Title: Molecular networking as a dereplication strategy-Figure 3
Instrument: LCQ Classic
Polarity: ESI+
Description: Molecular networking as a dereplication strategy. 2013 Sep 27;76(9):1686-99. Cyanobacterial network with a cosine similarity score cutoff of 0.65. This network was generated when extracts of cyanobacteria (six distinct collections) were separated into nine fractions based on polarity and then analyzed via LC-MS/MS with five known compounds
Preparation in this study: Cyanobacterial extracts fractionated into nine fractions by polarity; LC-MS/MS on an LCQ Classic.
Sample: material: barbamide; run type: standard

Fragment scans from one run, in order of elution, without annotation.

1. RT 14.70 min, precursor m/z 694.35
595.59 100
694.20 78
576.95 70
594.70 62
578.10 25
481.86 20
596.29 18
490.42 14
623.21 12
483.07 11
557.34 5
676.17 4
629.04 3

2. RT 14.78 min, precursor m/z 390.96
278.60 100
148.91 81
166.84 61
284.42 22
134.10 13
354.62 13
363.86 11
361.46 8
167.84 8
150.15 6
166.10 3

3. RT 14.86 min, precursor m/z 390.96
148.94 100
278.70 29
260.54 21
166.67 21
361.51 19
353.41 14
189.41 13
373.03 7
257.62 7
371.97 6
354.63 4
357.70 3

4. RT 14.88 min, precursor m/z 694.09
577.09 100
694.31 85
594.63 52
481.98 52
666.16 30
574.80 16
595.28 14
548.91 13
675.21 11
524.04 10
622.04 9
656.08 9
236.80 7
483.00 4

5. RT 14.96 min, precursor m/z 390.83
278.59 100
148.89 91
354.86 78
166.71 71
182.98 60
311.97 40
260.52 28
120.82 17
353.37 16
272.13 15
179.79 13
242.99 10
357.80 9
361.82 8

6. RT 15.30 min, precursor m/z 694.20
594.94 100
694.24 96
577.12 40
623.16 20
592.24 16
481.85 11
578.21 10
595.99 7
380.30 6
597.60 5
480.06 3
622.05 3

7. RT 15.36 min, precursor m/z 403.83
133.96 100
242.72 96
206.65 21
324.81 9
365.39 7
375.69 7
243.60 7
178.89 7
242.10 4
374.85 4
134.94 4
402.28 3
304.16 3
171.85 3

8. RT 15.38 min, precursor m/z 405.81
244.71 100
133.95 88
242.57 16
243.92 9
377.72 9
134.92 9
118.16 8
119.16 7
208.44 4
376.60 4
367.49 3
378.60 3
387.92 3
209.10 3

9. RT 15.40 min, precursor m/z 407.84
133.93 100
246.71 68
135.13 34
378.36 14
245.65 10
379.29 10
221.70 9
247.63 9
180.81 8
278.69 8
118.21 7
380.57 7
388.94 7
244.19 7

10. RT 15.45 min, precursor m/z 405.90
133.94 100
244.68 84
376.96 18
134.83 16
242.85 13
377.63 11
239.91 8
361.95 7
346.68 7
179.06 7
208.02 6
378.70 5
245.68 5
336.66 4

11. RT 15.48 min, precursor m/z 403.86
242.66 100
134.02 79
365.28 24
135.17 14
375.38 12
178.71 11
367.43 7
385.22 6
403.82 5
343.14 5
258.75 4
366.09 4
245.93 3
286.13 3

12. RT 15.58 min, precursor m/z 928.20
745.13 100
805.09 46
652.87 44
684.91 30
713.05 28
744.52 23
666.71 14
498.00 13
558.13 10
787.28 8
450.92 7
474.25 7
727.22 7
566.16 6

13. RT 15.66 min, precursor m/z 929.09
745.00 100
804.93 37
653.03 32
746.05 25
822.67 19
713.22 19
686.09 17
684.94 15
498.18 14
658.89 12
465.91 11
786.71 10
726.94 10
864.89 10

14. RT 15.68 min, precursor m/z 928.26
745.11 100
804.98 83
713.27 74
685.11 61
524.05 19
653.21 17
498.04 17
368.92 16
598.86 15
465.97 14
558.10 12
763.21 12
634.59 10
474.97 10

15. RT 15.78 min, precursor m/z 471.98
439.91 100
435.83 26
383.94 14
399.00 12
201.63 12
401.89 8
454.04 8
403.85 7
324.47 5
472.05 5
420.85 3
437.87 3
367.42 2

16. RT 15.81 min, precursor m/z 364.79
341.40 100
364.49 92
326.14 26
290.58 21
260.97 15
351.81 4

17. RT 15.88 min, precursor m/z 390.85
278.75 100
354.29 38
148.86 33
189.51 16
353.39 11
260.62 11
372.35 11
291.16 11
259.29 10
166.64 8
327.63 8
190.44 8
331.48 6
333.34 5

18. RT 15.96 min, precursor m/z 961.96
671.86 100
400.50 76
703.79 74
736.99 47
823.56 37
369.15 34
731.99 31
616.05 21
732.91 17
961.70 17
915.69 17
855.46 16
764.92 15
740.29 10

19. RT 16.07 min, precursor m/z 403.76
133.93 100
242.73 73
365.42 20
375.64 10
206.73 8
179.03 7
119.20 6
285.90 6
341.86 5
325.52 5
258.85 4
366.24 3
212.71 3
353.73 3

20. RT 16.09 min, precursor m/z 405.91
133.84 100
244.74 73
134.95 26
377.69 12
245.63 10
180.77 8
206.82 7
388.03 6
376.64 5
144.88 5
120.81 5
242.69 4
406.02 3
142.95 3

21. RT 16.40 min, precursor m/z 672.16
554.85 100
444.85 60
572.97 54
344.76 23
608.40 19
256.73 15
227.87 14
586.97 10

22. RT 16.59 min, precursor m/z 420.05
402.04 100
383.92 37
370.05 19
387.88 18
151.90 15
300.06 13
324.28 12
334.16 9
376.00 8
310.70 5
181.59 4
298.11 4
235.81 4
400.76 3

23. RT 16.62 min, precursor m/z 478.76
234.66 100
149.82 19
460.38 13
443.03 6
441.42 5
448.38 5

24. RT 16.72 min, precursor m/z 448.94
218.81 100
218.05 20
187.97 19
431.08 15
133.91 10
410.19 7
411.69 7
345.49 4
447.16 4

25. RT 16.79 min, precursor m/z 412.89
218.76 100
133.92 34
187.94 13
375.50 5

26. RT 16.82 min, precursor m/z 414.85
218.79 100
133.91 20
219.77 17
220.82 14
187.89 11
134.83 8
189.00 3
377.34 3

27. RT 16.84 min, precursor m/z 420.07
401.96 100
370.04 55
384.01 47
387.98 42
351.80 23
420.16 7
318.03 7
283.83 7
237.76 7
297.82 6
255.47 6
194.06 6
299.96 6
267.49 5

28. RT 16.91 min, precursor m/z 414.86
218.82 100
133.94 15
219.79 12
220.92 7
187.85 7
135.08 6
370.15 4
118.91 4
378.29 4
173.02 3
350.90 2
389.50 2

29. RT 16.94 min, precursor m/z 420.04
401.95 100
369.95 41
352.05 20
318.05 11
299.77 11
383.93 9
265.89 9
334.11 9
207.69 8
244.08 8
387.76 8
198.63 5
233.93 5
268.02 5

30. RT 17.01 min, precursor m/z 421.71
242.73 100
179.82 91
402.99 88
385.06 33
370.85 20
388.98 20
133.95 17
352.98 15
286.93 14
403.93 12
372.04 10
206.73 7
237.64 6
178.75 6
